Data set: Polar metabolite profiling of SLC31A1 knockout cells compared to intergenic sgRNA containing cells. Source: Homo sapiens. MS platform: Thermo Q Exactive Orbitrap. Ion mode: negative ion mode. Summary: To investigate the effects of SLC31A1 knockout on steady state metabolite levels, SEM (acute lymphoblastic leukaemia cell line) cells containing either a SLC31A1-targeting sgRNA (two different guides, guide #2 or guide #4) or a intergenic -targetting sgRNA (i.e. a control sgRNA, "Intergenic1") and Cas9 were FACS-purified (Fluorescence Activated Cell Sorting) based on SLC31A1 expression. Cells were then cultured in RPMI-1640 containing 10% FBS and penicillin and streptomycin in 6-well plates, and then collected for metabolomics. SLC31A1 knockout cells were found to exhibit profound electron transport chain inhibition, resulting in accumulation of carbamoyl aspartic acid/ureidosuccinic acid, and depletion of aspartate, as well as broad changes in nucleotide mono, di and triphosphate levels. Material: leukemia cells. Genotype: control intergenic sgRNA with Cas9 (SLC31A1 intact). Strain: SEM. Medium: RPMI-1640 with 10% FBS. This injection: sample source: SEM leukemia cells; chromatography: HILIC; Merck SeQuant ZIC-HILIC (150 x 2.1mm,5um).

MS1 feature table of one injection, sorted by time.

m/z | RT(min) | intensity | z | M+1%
98.991 | 3.80 | 2.7e5 | - | -
113.960 | 3.82 | 9.9e5 | - | -
148.988 | 3.82 | 7.7e5 | - | -
178.930 | 3.82 | 4.0e5 | - | -
231.955 | 3.82 | 4.0e5 | - | -
263.954 | 3.82 | 3.8e5 | - | -
149.043 | 3.82 | 2.8e5 | - | -
185.960 | 3.84 | 1.1e6 | - | -
384.943 | 3.84 | 8.4e5 | - | -
172.954 | 3.84 | 5.5e5 | - | -
153.988 | 3.84 | 5.3e5 | - | -
167.958 | 3.84 | 5.2e5 | - | -
526.862 | 3.84 | 4.6e5 | - | -
180.999 | 3.84 | 4.4e5 | - | -
125.024 | 3.84 | 3.8e5 | - | -
140.971 | 3.84 | 2.7e5 | - | -
230.947 | 3.85 | 1.5e6 | - | -
143.958 | 3.85 | 4.1e5 | - | -
200.956 | 3.87 | 1.5e6 | - | -
426.703 | 3.87 | 1.1e6 | - | -
106.736 | 3.87 | 1.0e6 | - | -
427.165 | 3.87 | 7.2e5 | - | -
185.009 | 3.87 | 7.0e5 | - | -
844.897 | 3.87 | 6.7e5 | 1 | 50
148.988 | 3.87 | 6.1e5 | - | -
293.952 | 3.87 | 5.9e5 | - | -
133.994 | 3.87 | 5.7e5 | - | -
83.991 | 3.87 | 5.2e5 | - | -
116.964 | 3.87 | 4.4e5 | - | -
148.946 | 3.87 | 4.3e5 | - | -
179.058 | 3.87 | 3.9e5 | - | -
95.991 | 3.87 | 3.3e5 | - | -
74.004 | 3.87 | 2.4e5 | - | -
427.172 | 3.89 | 1.1e6 | - | -
430.940 | 3.89 | 9.0e5 | - | -
144.959 | 3.89 | 9.0e5 | - | -
106.995 | 3.89 | 7.9e5 | - | -
81.976 | 3.89 | 4.7e5 | - | -
139.981 | 3.89 | 4.6e5 | - | -
153.007 | 3.91 | 2.2e6 | - | -
175.025 | 3.91 | 9.5e5 | - | -
295.964 | 3.91 | 6.8e5 | - | -
199.948 | 3.91 | 6.6e5 | - | -
125.997 | 3.91 | 6.6e5 | - | -
239.020 | 3.91 | 5.4e5 | - | -
75.009 | 3.91 | 3.4e5 | - | -
137.978 | 3.93 | 5.3e5 | - | -
187.960 | 3.93 | 4.8e5 | - | -
71.014 | 3.93 | 4.6e5 | - | -
91.437 | 3.93 | 4.3e5 | - | -
137.982 | 3.93 | 3.9e5 | - | -
426.961 | 3.95 | 2.4e6 | - | -
261.958 | 3.95 | 1.8e6 | - | -
89.024 | 3.95 | 1.2e6 | - | -
154.015 | 3.97 | 7.2e5 | - | -
151.001 | 3.97 | 3.4e5 | - | -
128.964 | 3.99 | 2.0e6 | - | -
87.996 | 3.99 | 5.3e5 | - | -
92.998 | 3.99 | 3.9e5 | - | -
80.980 | 4.01 | 5.5e5 | - | -
308.960 | 4.03 | 6.9e5 | - | -
151.993 | 4.03 | 6.4e5 | - | -
620.953 | 4.05 | 6.2e5 | - | -
156.966 | 4.07 | 1.0e6 | - | -
98.994 | 4.07 | 5.0e5 | - | -
84.975 | 4.10 | 6.4e5 | - | -
155.989 | 4.10 | 6.4e5 | - | -
416.947 | 4.10 | 6.3e5 | - | -
92.014 | 4.12 | 1.7e6 | - | -
94.996 | 4.12 | 1.5e6 | - | -
95.014 | 4.14 | 8.9e5 | - | -
108.975 | 4.14 | 8.8e5 | - | -
192.979 | 4.16 | 1.0e6 | - | -
257.959 | 4.18 | 2.1e6 | - | -
233.977 | 4.22 | 1.2e6 | - | -
174.014 | 4.22 | 9.5e5 | - | -
201.996 | 4.22 | 9.2e5 | - | -
154.993 | 4.26 | 1.8e6 | - | -
229.975 | 4.26 | 1.4e6 | - | -
128.964 | 4.26 | 1.4e6 | - | -
395.187 | 4.26 | 1.1e6 | - | -
138.968 | 4.29 | 2.4e6 | - | -
243.990 | 4.29 | 1.9e6 | - | -
154.995 | 4.31 | 2.3e6 | - | -
220.974 | 4.31 | 1.5e6 | - | -
236.968 | 4.31 | 1.4e6 | - | -
275.013 | 4.31 | 1.3e6 | - | -
257.939 | 4.31 | 1.3e6 | - | -
108.003 | 4.31 | 1.3e6 | - | -
141.067 | 4.39 | 1.5e6 | - | -
619.958 | 4.39 | 1.1e6 | - | -
192.979 | 4.41 | 1.9e6 | - | -
160.023 | 4.43 | 9.6e5 | - | -
258.099 | 4.45 | 2.2e6 | - | -
201.996 | 4.47 | 1.6e6 | - | -
213.987 | 4.47 | 1.5e6 | - | -
88.106 | 4.49 | 2.4e6 | - | -
246.969 | 4.49 | 1.8e6 | - | -
154.003 | 4.50 | 2.3e6 | - | -
812.923 | 4.50 | 2.1e6 | - | -
